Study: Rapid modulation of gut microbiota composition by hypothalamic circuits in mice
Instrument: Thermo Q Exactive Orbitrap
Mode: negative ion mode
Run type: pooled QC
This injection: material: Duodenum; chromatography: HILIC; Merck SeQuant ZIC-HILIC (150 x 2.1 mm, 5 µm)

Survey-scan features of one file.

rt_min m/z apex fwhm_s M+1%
25.27 226.065 5.5e4 177 -
25.27 327.233 5.3e4 61 -
25.27 248.887 4.7e4 167 -
25.27 219.015 3.9e4 87 -
25.27 184.903 3.9e4 29 -
25.27 147.031 3.5e4 103 -
25.32 212.885 4.0e5 183 -
25.32 122.896 2.8e5 177 -
25.32 188.896 1.5e5 171 -
25.32 187.870 9.1e4 84 -
25.32 188.859 4.1e4 110 -
25.32 131.047 4.1e4 61 -
25.37 224.909 1.4e5 145 -
25.37 146.984 1.2e5 90 -
25.37 94.973 4.3e4 26 -
25.43 239.904 1.1e5 164 -
25.43 145.951 7.6e4 305 -
25.43 423.275 6.4e4 48 -
25.43 282.941 4.0e4 42 -
25.43 163.909 3.3e4 39 -
25.43 154.929 2.9e4 29 -
25.48 91.027 4.0e5 16 -
25.48 91.015 1.3e5 32 -
25.48 168.837 1.2e5 135 -
25.48 229.005 1.1e5 19 -
25.48 125.037 4.4e4 22 -
25.54 187.853 8.7e4 90 -
25.54 96.961 5.9e4 71 -
25.54 255.922 5.1e4 68 -
25.54 188.934 4.9e4 77 -
25.54 113.056 4.8e4 23 -
25.54 82.947 4.1e4 32 -
25.54 160.880 3.6e4 32 -
25.59 146.973 6.6e4 36 -
25.59 142.997 3.5e4 39 -
25.65 90.981 4.1e5 90 -
25.65 192.067 6.6e4 68 -
25.65 214.892 6.4e4 158 -
25.65 183.001 6.0e4 48 -
25.65 242.900 4.8e4 68 -
25.65 124.042 4.6e4 61 -
25.70 91.027 3.2e5 19 -
25.70 170.834 1.9e5 126 -
25.75 189.932 9.6e4 135 -
25.75 132.031 5.2e4 87 -
25.75 213.911 4.7e4 113 -
25.75 486.875 3.2e4 19 -
25.81 207.919 2.2e5 228 -
25.81 195.856 1.1e5 81 -
25.81 187.871 9.8e4 71 -
25.81 63.993 8.7e4 36 -
25.81 199.888 7.4e4 164 -
25.81 90.985 5.2e4 39 -
25.81 155.875 4.9e4 206 -
25.86 197.890 2.0e5 235 -
25.86 197.853 1.2e5 103 -
25.86 91.029 1.1e5 19 -
25.86 172.831 1.0e5 126 -
25.86 174.829 5.3e4 103 -
25.86 326.904 4.5e4 97 -
25.86 450.286 4.5e4 42 -
25.86 115.041 4.4e4 23 -
25.86 164.958 4.3e4 103 -
25.86 299.931 4.2e4 113 -
25.91 168.888 2.4e5 180 -
25.91 124.892 9.6e4 171 -
25.91 142.983 4.2e4 39 -
25.91 349.858 3.2e4 29 -
25.91 192.034 2.6e4 13 -
25.97 116.037 1.7e5 97 -
25.97 125.874 6.4e4 119 -
25.97 185.057 5.6e4 71 -
25.97 82.947 4.3e4 61 -
25.97 295.228 4.3e4 45 -
25.97 140.037 4.0e4 58 -
25.97 343.894 3.0e4 36 -
26.02 90.988 7.3e4 222 -
26.02 189.871 6.7e4 209 -
26.02 210.868 6.2e4 190 -
26.02 125.026 4.6e4 26 -
26.02 254.015 4.0e4 29 -
26.08 186.898 4.1e5 180 -
26.08 190.859 2.1e5 244 -
26.08 128.879 4.5e4 90 -
26.08 292.896 4.1e4 64 -
26.08 174.042 3.8e4 35 -
26.13 182.983 2.0e5 39 -
26.13 91.015 1.2e5 39 -
26.18 146.961 7.9e4 32 -
26.18 139.874 3.9e4 81 -
26.24 102.021 2.9e5 13 -
26.24 90.982 2.6e5 36 -
26.24 91.018 8.7e4 19 -
26.24 289.068 7.7e4 113 -
26.24 91.991 6.8e4 77 -
26.24 453.286 6.1e4 148 -
26.24 84.944 3.7e4 90 -
26.24 132.068 3.6e4 77 -
26.24 172.099 2.8e4 19 -
26.29 315.833 1.4e5 83 -
